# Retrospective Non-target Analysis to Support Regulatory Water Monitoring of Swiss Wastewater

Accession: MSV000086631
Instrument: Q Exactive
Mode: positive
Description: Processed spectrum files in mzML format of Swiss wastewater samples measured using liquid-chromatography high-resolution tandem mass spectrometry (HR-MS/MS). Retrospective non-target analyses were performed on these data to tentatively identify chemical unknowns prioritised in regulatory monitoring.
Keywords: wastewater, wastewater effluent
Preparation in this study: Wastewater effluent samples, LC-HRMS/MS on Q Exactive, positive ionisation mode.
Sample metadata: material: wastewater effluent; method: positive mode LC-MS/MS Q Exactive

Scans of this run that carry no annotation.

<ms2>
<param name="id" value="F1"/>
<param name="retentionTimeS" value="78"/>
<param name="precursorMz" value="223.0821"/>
<x>98.9846 101.0676 120.0532 149.0237 158.9275 163.0285</x>
<intensity>715 668 671 10000 726 795</intensity>
</ms2>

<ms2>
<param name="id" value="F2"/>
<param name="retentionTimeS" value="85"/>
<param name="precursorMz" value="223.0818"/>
<x>58.0655 149.0238 153.9931 164.1351 176.9378 179.1265</x>
<intensity>961 10000 1016 923 933 1087</intensity>
</ms2>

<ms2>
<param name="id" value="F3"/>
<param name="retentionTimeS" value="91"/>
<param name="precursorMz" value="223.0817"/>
<x>69.0703 100.9475 121.1029 130.9316 149.0238 176.9399 181.8295</x>
<intensity>630 618 646 677 10000 628 731</intensity>
</ms2>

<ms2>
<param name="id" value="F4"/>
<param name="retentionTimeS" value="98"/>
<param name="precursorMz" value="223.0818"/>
<x>58.0654 109.9768 149.0238</x>
<intensity>1500 961 10000</intensity>
</ms2>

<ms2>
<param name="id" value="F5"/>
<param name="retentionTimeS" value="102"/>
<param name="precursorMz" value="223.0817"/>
<x>81.0434 100.0385 120.0526 149.0237 149.0602 158.9273 179.1270 208.9907</x>
<intensity>604 622 922 10000 854 665 931 751</intensity>
</ms2>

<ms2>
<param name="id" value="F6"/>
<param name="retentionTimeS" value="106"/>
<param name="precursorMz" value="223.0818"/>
<x>59.8949 62.0339 69.0703 74.8801 120.0534 149.0238 156.1469</x>
<intensity>707 674 702 629 992 10000 752</intensity>
</ms2>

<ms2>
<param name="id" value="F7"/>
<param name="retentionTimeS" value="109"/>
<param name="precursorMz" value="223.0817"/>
<x>149.0238 177.0549 190.0268</x>
<intensity>10000 1061 983</intensity>
</ms2>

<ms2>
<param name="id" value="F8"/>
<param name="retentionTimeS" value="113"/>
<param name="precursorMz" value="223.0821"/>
<x>58.0656 69.8964 76.1052 98.9843 112.9665 147.8983 149.0237 205.1603</x>
<intensity>662 685 715 732 657 948 10000 772</intensity>
</ms2>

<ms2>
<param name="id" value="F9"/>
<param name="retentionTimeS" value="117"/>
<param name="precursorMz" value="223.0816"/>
<x>127.9709 149.0238 175.2034</x>
<intensity>745 10000 812</intensity>
</ms2>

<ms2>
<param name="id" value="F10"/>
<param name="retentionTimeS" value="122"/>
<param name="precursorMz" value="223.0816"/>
<x>59.9861 67.0758 101.0226 121.1015 149.0238 179.1277</x>
<intensity>471 565 621 582 10000 831</intensity>
</ms2>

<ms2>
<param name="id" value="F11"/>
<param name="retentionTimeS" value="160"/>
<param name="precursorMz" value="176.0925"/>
<x>84.9600 90.9770 102.9706 107.9672 120.9812 125.9867 130.0170 143.9973 161.9626</x>
<intensity>10000 920 1625 3533 501 945 743 728 423</intensity>
</ms2>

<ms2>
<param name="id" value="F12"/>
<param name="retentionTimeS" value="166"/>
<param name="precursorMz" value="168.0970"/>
<x>71.9521 80.9482 82.9452 84.9600 85.9633 102.9706 103.9741 103.9832 117.9897 117.9988 120.9811 121.0168 121.9855 121.9938 122.0202 136.0096 139.9951 140.0056 154.0201 158.0663</x>
<intensity>454 767 3291 7861 3818 1228 851 397 327 590 419 470 1724 3040 495 10000 933 735 2659 1283</intensity>
</ms2>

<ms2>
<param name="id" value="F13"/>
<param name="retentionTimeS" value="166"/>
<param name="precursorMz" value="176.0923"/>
<x>84.9600 90.9770 102.9706 107.9672 120.9809 125.9865 130.0171 143.9975 176.0922</x>
<intensity>10000 1169 1626 5591 447 840 917 782 359</intensity>
</ms2>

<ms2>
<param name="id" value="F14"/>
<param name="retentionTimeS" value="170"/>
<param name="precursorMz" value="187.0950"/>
<x>56.9651 67.0543 78.9559 80.9481 82.9450 83.0856 84.9598 88.0217 109.1016 125.0711 128.9539 130.9332 136.8835 136.9219 154.9323 158.9281 159.0679 172.9426 173.0661 176.9388</x>
<intensity>3101 311 638 3796 1802 343 907 1676 399 864 3916 584 488 709 1904 8184 1027 6426 558 10000</intensity>
</ms2>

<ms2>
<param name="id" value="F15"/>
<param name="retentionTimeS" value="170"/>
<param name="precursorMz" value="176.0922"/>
<x>84.9599 90.9767 102.9705 107.9671 120.9812 125.9868 130.0170 143.9973 176.0921</x>
<intensity>10000 863 2053 4177 608 1191 703 944 3298</intensity>
</ms2>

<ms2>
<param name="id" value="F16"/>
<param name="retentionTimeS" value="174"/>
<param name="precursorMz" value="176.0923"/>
<x>84.9599 90.9768 102.9706 107.9670 120.9813 125.9866 130.0172 143.9976 158.0810 176.0922</x>
<intensity>10000 595 1399 2915 388 916 565 809 320 5068</intensity>
</ms2>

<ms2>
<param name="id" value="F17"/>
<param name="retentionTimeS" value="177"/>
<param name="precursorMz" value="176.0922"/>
<x>84.9599 90.9767 102.9705 107.9671 120.9811 125.9868 130.0171 143.9976 158.0671 158.0816 161.9618 176.0922</x>
<intensity>10000 507 1804 2230 526 762 624 790 309 428 337 7690</intensity>
</ms2>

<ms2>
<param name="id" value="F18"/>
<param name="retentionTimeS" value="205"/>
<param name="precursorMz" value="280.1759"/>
<x>57.0704 58.0737 80.8812 84.9598 101.0601 149.0238 150.0271 158.9278 176.9390 186.9228 188.9556 189.9572 203.9499 203.9723 204.9342 205.9380 206.9664 207.9687 215.9200 220.1185 221.9846 232.9287 233.9322 251.9435</x>
<intensity>752 423 304 1283 366 10000 9512 853 991 604 370 1632 339 794 817 492 339 915 369 841 584 699 1731 529</intensity>
</ms2>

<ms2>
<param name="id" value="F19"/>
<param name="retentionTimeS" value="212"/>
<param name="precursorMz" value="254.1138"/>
<x>87.0444 98.9847 124.0397 164.0706 189.9570 192.1129 208.0977 236.0917</x>
<intensity>3063 4128 3262 4337 5270 3852 6220 10000</intensity>
</ms2>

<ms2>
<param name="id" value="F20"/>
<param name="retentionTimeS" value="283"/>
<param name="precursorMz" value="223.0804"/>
<x>58.0655 100.9376 139.0864 149.0236 149.0600 158.9280 163.0283 176.9385 186.9232 190.9543 194.9496 195.0519 204.9006 204.9337 223.0815</x>
<intensity>1334 826 856 10000 1030 3738 2332 7061 1863 1725 2163 6846 1709 5605 3184</intensity>
</ms2>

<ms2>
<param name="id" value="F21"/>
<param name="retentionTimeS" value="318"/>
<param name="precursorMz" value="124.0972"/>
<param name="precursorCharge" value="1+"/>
<x>81.9632 84.9600 102.9704</x>
<intensity>10000 2164 432</intensity>
</ms2>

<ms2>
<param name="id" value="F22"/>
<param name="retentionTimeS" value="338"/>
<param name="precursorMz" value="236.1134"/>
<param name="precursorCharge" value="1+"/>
<x>78.1127 114.0779 124.0622 126.0777 160.0693 172.8820 186.9233 192.1032 204.9018 204.9345 206.9828 219.0765 219.1138</x>
<intensity>602 10000 1605 5039 2247 652 1032 1024 791 1570 759 1090 848</intensity>
</ms2>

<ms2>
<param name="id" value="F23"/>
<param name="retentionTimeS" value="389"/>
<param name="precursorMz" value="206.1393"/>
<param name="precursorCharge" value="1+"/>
<x>58.0654 91.0544 136.0510 148.0508 149.0601 151.0756 162.0659 164.0052 190.0618 190.0863</x>
<intensity>373 999 10000 1213 1844 601 548 437 4106 1149</intensity>
</ms2>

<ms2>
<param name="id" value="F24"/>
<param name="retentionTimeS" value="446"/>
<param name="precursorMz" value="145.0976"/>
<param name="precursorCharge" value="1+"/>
<x>77.0404 84.0447 84.0809 84.9609 85.9584 87.0442 102.0375 119.0856 128.9509 129.9489 130.0498 130.0864 132.9665 133.0163</x>
<intensity>3477 5034 7119 10000 8198 2661 8389 3689 3938 3088 4587 3428 2861 4065</intensity>
</ms2>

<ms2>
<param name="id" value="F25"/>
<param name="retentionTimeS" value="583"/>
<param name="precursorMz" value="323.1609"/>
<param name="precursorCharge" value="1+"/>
<x>59.9961 83.0605 84.0638 86.0969 91.0542 96.0690 103.0357 252.0943 307.1487</x>
<intensity>4417 10000 7559 9424 6235 10000 5098 5171 5938</intensity>
</ms2>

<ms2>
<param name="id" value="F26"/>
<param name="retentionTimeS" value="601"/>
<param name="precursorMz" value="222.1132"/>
<x>58.0656 91.0543 92.0498 93.0578 93.9773 106.0656 113.9538 119.0496 123.0923 132.0446 135.0445 163.0396 163.0759 176.0714 176.1077 177.1282 178.1232 179.8042 182.0075 204.1025 222.1149</x>
<intensity>4778 1506 1230 770 732 1174 996 5879 627 1470 1278 3616 937 950 1893 2328 4734 710 849 2842 10000</intensity>
</ms2>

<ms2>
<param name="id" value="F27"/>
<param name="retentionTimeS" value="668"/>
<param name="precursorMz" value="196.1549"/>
<x>91.0547 93.0701 134.0612 136.0760 137.0601 148.0620 151.0758 153.0791 164.0438 164.0710 166.0733 168.0656 178.0860 178.1232 179.0708</x>
<intensity>3663 4692 3192 5634 3471 9441 6420 4322 10000 8329 7450 6492 4824 5830 3554</intensity>
</ms2>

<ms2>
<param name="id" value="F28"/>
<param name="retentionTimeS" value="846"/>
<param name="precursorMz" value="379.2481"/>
<x>58.0655 80.9482 81.0702 83.0606 84.0811 95.0860 96.0682 98.0604 102.0916 123.0918 133.0658 149.0602 152.8613 195.8529 229.0456</x>
<intensity>3723 5912 4166 9764 2970 3912 3189 7716 4453 3272 2615 10000 2747 2625 2838</intensity>
</ms2>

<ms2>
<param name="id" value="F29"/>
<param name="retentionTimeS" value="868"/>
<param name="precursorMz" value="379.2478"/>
<x>58.0655 62.9820 69.0337 80.9481 81.0700 83.0605 95.0859 96.0685 98.0605 102.0917 107.0497 121.0652 123.0917 133.0648 134.0695 139.0876 149.0603 164.8029 248.1175 249.1238 264.1398 282.3127 372.7384</x>
<intensity>4337 4322 6049 7225 6305 8795 9529 3060 9180 3110 3884 5146 3698 6038 4019 4447 10000 3318 3650 5232 3941 3638 3762</intensity>
</ms2>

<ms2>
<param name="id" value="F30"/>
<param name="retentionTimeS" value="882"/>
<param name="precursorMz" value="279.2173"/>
<x>57.0703 149.0238 219.0574</x>
<intensity>595 10000 2744</intensity>
</ms2>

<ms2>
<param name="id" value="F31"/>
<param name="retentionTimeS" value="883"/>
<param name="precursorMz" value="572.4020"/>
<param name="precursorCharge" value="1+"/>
<x>80.9481 82.9448 92.0896 107.0494 121.0054 121.0657 133.0656 145.0652 147.0807 149.0607 286.9258 394.0171 458.2850 556.3722 557.3607</x>
<intensity>4199 1720 1180 3391 1267 1710 2308 2146 1393 1664 1437 1393 2262 10000 2659</intensity>
</ms2>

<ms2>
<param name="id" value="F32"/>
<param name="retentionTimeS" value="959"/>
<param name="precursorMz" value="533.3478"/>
<x>80.9480 85.1014 89.0600 107.0494 111.8520 116.9389 125.0000 129.0528 191.2455 475.5715 487.7041</x>
<intensity>6885 4328 8186 6539 4125 3592 10000 4085 3745 4582 4316</intensity>
</ms2>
